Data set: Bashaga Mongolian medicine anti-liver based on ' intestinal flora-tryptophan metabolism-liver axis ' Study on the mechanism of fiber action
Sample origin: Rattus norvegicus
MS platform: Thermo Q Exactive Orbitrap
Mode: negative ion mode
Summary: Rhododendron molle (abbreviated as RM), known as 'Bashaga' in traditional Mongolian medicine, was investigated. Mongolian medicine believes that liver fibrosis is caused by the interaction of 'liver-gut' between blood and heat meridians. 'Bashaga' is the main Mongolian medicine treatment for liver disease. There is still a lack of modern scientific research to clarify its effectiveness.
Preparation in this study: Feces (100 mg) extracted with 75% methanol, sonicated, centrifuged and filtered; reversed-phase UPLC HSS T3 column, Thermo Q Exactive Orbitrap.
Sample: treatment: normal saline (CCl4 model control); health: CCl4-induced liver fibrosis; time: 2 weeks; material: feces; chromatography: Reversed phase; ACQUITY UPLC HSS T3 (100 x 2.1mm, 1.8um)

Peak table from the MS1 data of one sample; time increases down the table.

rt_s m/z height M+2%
169 677.1020 4.0e4 -
169 322.0952 3.6e4 -
171 254.0671 2.3e5 -
171 259.0284 1.7e5 -
171 268.0287 1.3e5 -
171 297.0659 1.1e5 -
171 179.0343 1.1e5 -
171 282.0444 1.1e5 -
171 215.0493 8.7e4 -
171 181.0711 7.9e4 -
171 210.0403 7.7e4 -
171 310.0936 6.6e4 -
171 199.8044 6.5e4 -
171 224.8267 5.6e4 -
171 241.8988 5.2e4 -
171 342.1672 5.2e4 -
171 265.1197 5.2e4 -
171 214.8797 4.6e4 -
171 520.1477 4.3e4 -
173 145.0489 3.4e5 -
173 187.0606 2.5e5 -
173 263.0675 1.9e5 -
173 356.0474 1.6e5 -
173 323.1615 1.5e5 -
173 283.0938 1.4e5 -
173 198.0766 1.0e5 -
173 185.0813 4.6e4 -
173 361.1621 4.5e4 -
175 203.0920 3.6e5 -
175 276.0992 2.9e5 -
175 273.0441 2.9e5 -
175 175.0969 2.9e5 -
175 230.9967 2.0e5 -
175 225.0764 1.4e5 -
175 286.0030 1.3e5 -
175 232.1188 1.2e5 -
175 153.0184 1.1e5 -
175 352.1042 1.1e5 -
175 267.0989 1.0e5 -
175 339.0547 8.3e4 -
